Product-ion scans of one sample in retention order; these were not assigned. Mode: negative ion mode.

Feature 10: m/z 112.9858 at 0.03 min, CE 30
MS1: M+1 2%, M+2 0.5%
69.285 999
69.288 507
62.760 454
97.441 445
85.273 444
63.823 429
57.057 417

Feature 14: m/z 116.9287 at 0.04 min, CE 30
97.439 999
71.109 937
103.565 922
83.577 878
74.705 855
65.208 823
89.576 783
88.610 780

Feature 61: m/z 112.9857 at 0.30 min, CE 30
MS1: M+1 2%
69.287 999
97.441 973
69.283 540
104.016 527
78.706 440
63.889 415
68.877 406
54.470 401
65.374 390

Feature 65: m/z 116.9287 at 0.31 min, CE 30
69.205 999
97.440 700
74.078 434
67.377 373
69.979 350
68.028 324

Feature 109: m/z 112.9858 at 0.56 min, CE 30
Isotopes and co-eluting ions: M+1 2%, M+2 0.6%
69.507 999
97.439 694
91.583 559
59.830 485
50.410 484
56.483 480
104.832 466

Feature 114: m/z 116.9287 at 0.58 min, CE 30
69.208 999
97.438 558
53.887 512
51.888 459
54.515 413
79.729 394

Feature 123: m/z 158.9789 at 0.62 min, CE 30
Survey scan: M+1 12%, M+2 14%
130.984 999
102.989 457
131.985 70
158.979 35
103.989 28
86.994 25
114.989 12

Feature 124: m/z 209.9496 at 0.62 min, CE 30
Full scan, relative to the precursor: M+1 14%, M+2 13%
61.988 999
209.950 908
87.560 92
151.872 73
110.580 66
52.464 65

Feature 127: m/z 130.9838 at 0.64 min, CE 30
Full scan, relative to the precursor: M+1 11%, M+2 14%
102.989 999
81.722 336
82.273 316
97.441 302
65.739 298
71.210 292
116.849 283

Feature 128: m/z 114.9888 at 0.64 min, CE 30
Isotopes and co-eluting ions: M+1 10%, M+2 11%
69.746 999
97.440 816
84.854 473
56.820 458

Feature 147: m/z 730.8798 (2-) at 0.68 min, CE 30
272.959 999
158.979 986
274.957 414
502.923 408
616.897 247
730.879 227
160.976 199
288.937 178
130.984 177
273.962 175

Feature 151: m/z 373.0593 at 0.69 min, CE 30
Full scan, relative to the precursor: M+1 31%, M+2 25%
158.979 999
130.984 558
373.059 341
259.079 276
231.084 166
102.989 58
157.995 58
145.098 45
159.980 43
214.057 29

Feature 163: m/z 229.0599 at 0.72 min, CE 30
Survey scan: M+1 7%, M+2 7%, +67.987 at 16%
145.098 999
146.102 24

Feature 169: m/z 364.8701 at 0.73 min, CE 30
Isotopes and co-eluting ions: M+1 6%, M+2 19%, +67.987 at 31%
112.986 999
128.960 162
196.947 109
145.098 23
280.909 16
213.086 15

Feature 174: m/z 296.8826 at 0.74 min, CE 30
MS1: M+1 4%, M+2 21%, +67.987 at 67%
128.960 999
145.098 21
213.086 12
154.062 12

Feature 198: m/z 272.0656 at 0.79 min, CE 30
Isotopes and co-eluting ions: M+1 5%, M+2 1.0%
96.970 999
78.959 154
131.083 78
174.088 67

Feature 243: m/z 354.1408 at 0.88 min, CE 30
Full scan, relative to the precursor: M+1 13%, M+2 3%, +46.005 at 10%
133.051 999
87.009 35
71.014 34
133.015 31
89.024 27
134.054 17

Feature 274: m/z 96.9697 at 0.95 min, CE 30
78.959 999
96.970 158
79.957 17

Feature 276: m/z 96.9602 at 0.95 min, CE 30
78.959 999
96.960 460
79.957 18

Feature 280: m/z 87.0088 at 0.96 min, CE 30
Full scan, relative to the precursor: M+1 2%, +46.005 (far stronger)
87.009 999
70.047 45
70.044 37

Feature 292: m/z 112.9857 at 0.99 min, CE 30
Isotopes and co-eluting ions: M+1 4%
81.227 999
69.836 891
98.311 868
52.136 851
58.234 839
50.244 802
92.079 799
71.263 796
82.475 755

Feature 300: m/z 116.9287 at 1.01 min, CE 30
85.291 999
75.247 953
61.026 952
77.146 903
79.415 836

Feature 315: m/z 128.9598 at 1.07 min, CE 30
63.551 999
65.065 820
82.605 799

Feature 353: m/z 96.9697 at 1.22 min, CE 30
78.959 999
96.970 164
79.957 16

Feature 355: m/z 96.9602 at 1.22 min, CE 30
78.959 999
96.960 417
79.958 13

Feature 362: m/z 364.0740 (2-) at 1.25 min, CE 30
197.022 999
364.074 694
78.959 504
215.033 365
96.970 270
333.096 145
315.086 107
296.037 87
413.064 68
395.052 54

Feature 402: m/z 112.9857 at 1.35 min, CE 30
70.494 999
69.022 920
97.437 917
92.839 899
59.219 888
63.531 867
54.831 832
82.706 807
82.126 790

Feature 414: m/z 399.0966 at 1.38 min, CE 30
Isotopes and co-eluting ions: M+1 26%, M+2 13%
180.067 999
399.097 486
218.024 219
89.025 104
163.041 78
294.250 60
70.890 59
378.183 54
164.958 52
153.124 50

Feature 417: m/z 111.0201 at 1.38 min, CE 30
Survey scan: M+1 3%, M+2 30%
52.838 999
87.871 961
95.798 958
55.871 909
98.062 908
54.677 801

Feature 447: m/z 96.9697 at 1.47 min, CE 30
78.959 999
96.969 181
79.957 35

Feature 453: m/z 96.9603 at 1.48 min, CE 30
78.959 999
96.960 674
79.958 31

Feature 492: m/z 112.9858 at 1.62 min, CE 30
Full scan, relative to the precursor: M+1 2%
94.514 999
80.388 994
97.440 988
52.375 887

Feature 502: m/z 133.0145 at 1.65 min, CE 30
103.879 999

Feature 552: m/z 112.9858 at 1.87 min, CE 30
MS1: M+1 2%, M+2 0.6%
97.439 999
72.171 953

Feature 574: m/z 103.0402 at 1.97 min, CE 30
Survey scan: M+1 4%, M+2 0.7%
64.887 999
60.933 975
70.050 959
50.989 920
85.055 881
57.907 822
75.997 799

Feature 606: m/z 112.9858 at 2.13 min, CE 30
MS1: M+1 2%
90.922 999
62.975 921
84.759 835
71.758 818
61.132 808
62.072 804
87.226 799

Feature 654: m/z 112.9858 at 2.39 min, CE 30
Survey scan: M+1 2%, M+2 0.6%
93.729 999
97.440 966

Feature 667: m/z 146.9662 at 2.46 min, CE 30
61.988 999
102.949 321
87.925 146
129.020 62
58.959 49

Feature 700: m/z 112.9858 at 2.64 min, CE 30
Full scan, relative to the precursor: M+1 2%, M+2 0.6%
52.191 999
81.297 867
69.010 838
110.488 745

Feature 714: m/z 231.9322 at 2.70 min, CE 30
164.072 999
147.045 200
99.926 106
187.943 78
115.921 74
175.942 73
116.929 58
72.009 46
124.041 36
143.953 33

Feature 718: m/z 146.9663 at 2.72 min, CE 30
61.988 999
102.949 153
87.925 30
119.061 27
85.030 26
138.036 23

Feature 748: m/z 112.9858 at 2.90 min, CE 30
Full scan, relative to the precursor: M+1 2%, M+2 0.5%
109.144 999
52.188 982

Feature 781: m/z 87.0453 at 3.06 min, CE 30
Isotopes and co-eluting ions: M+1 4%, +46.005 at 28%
87.045 999
70.374 181
59.980 147

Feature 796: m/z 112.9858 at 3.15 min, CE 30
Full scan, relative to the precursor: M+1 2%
81.302 999
83.711 899
70.956 841

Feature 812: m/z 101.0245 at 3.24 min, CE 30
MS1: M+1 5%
91.256 999

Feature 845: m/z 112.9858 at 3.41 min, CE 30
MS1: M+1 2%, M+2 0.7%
74.323 999

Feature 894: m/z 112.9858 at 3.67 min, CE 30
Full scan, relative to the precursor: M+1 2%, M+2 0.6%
51.658 999
50.496 987
95.095 948
78.477 928
99.948 913

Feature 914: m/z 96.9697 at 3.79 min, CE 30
78.959 999
96.970 153
70.073 15

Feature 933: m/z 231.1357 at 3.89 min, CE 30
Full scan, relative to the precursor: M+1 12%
69.050 999
115.921 644
99.926 394
132.971 378
187.942 372
103.891 326
111.092 312

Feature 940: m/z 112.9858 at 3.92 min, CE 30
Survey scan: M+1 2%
50.531 999
71.434 844
110.725 838
56.230 819
94.038 811
87.308 799
54.108 798
82.944 723
97.497 722

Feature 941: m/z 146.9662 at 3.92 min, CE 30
61.988 999
102.949 292
87.925 127
58.959 58
123.947 46

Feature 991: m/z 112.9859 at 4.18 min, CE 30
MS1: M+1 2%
63.970 999
57.665 997
85.219 989
63.705 959

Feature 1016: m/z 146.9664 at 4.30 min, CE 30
61.988 999
102.949 194
123.947 62
87.925 52
91.049 43
58.959 40

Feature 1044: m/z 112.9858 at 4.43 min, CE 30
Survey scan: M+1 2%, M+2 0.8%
66.447 999
110.865 974
88.614 889
72.848 821

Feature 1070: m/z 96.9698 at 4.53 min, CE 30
78.959 999
96.969 150
79.957 15

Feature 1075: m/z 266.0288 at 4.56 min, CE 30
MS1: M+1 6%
61.988 999
181.051 422
266.029 188
163.040 108
135.046 68
162.024 66
72.993 26

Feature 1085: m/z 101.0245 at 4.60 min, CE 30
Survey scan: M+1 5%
97.440 999

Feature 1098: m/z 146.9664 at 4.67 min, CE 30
61.988 999
102.949 214
87.925 80
90.934 41
126.142 39

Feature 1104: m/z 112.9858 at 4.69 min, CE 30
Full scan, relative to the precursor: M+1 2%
67.020 999
93.653 964
51.445 959

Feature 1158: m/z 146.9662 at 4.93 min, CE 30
61.988 999
102.949 237
68.932 119
87.925 72
123.947 67
68.935 51
54.959 39

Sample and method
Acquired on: Thermo Scientific Q Exactive Plus
MassIVE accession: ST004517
